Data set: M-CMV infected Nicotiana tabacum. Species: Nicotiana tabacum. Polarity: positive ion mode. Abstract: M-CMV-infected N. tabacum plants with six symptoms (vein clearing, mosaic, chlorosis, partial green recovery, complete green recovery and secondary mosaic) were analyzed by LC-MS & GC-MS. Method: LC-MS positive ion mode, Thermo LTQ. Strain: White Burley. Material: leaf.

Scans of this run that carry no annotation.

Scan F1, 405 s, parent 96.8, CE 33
69.0	0.80
78.7	2.12
96.9	100.00

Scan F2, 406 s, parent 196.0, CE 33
164.0	100.00
177.0	4.99

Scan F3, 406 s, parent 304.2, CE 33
199.1	14.26
286.8	100.00

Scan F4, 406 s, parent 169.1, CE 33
122.0	5.76
123.0	4.91
136.9	4.28
140.1	10.82
141.0	100.00
149.9	11.15
151.1	31.08
152.1	8.53

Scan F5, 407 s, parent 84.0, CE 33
82.8	2.02
83.8	100.00

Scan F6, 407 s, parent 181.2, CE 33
131.9	5.04
132.9	61.77
134.0	100.00
135.0	27.42
148.9	11.15
161.9	7.18
162.9	38.11
164.1	6.12

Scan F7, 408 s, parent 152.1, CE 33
123.0	71.88
123.9	15.04
125.1	4.23
133.0	17.20
134.3	11.63
135.0	100.00
152.0	10.19

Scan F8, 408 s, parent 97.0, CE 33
68.8	1.01
78.9	2.83
96.9	100.00

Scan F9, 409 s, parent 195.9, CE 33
163.8	100.00
177.0	9.56
178.0	5.14
181.9	4.24

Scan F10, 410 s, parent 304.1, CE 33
199.1	19.52
286.3	19.29
286.9	100.00

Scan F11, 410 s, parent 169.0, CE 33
122.1	8.23
123.0	4.90
140.0	10.06
141.0	100.00
150.0	14.92
151.0	30.35
152.0	8.69

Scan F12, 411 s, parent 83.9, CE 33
83.0	2.14
83.9	100.00

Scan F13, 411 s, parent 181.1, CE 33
132.0	5.52
133.0	56.54
134.0	100.00
134.9	26.90
149.1	6.85
162.0	7.24
163.0	36.01
164.1	4.62

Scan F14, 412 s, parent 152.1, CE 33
123.0	71.00
123.9	12.84
133.0	15.48
134.1	11.69
135.0	100.00
152.0	10.33

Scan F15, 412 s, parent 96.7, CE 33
78.9	1.98
96.9	100.00

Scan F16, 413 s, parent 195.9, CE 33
163.2	24.67
164.0	100.00
177.0	15.28
178.0	10.30
179.0	6.18
181.8	5.96

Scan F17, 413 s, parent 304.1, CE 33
199.1	16.87
285.8	5.97
286.9	100.00

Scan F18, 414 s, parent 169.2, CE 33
140.0	8.25
141.0	100.00
149.8	8.18
151.0	23.90
152.0	9.64

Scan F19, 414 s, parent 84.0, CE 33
83.8	100.00

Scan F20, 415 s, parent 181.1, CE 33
132.9	71.48
134.0	100.00
135.1	31.37
149.0	7.78
162.2	11.87
163.0	38.79
164.1	4.98

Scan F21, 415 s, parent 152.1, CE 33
123.0	67.38
124.0	12.60
133.0	14.16
134.9	100.00
152.0	9.43

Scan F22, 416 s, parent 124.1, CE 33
68.0	7.34
107.0	100.00
124.0	69.19

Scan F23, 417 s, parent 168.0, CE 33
83.8	12.31
120.9	37.60
122.1	28.64
123.0	7.43
135.0	9.78
138.9	17.48
140.0	43.33
148.8	41.92
149.9	100.00
150.9	71.68

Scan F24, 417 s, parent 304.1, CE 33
199.1	17.43
286.8	100.00

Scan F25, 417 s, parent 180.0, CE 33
132.0	12.70
133.0	65.04
134.0	54.35
135.1	18.65
146.8	5.51
151.0	10.71
160.9	12.47
162.0	17.55
163.0	100.00

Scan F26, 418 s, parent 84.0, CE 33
83.8	100.00

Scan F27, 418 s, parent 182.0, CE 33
133.0	50.98
134.1	100.00
135.0	43.04
136.0	6.54
163.2	9.93
164.0	14.93

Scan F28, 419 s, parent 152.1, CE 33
123.1	79.74
124.0	17.22
133.0	14.53
134.0	12.38
134.9	100.00
152.1	13.13

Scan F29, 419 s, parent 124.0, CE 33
67.9	7.29
106.1	5.06
107.0	100.00
123.9	60.84

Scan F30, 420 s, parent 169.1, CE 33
140.1	9.28
141.0	100.00
150.0	11.32
151.0	27.98
152.1	8.92
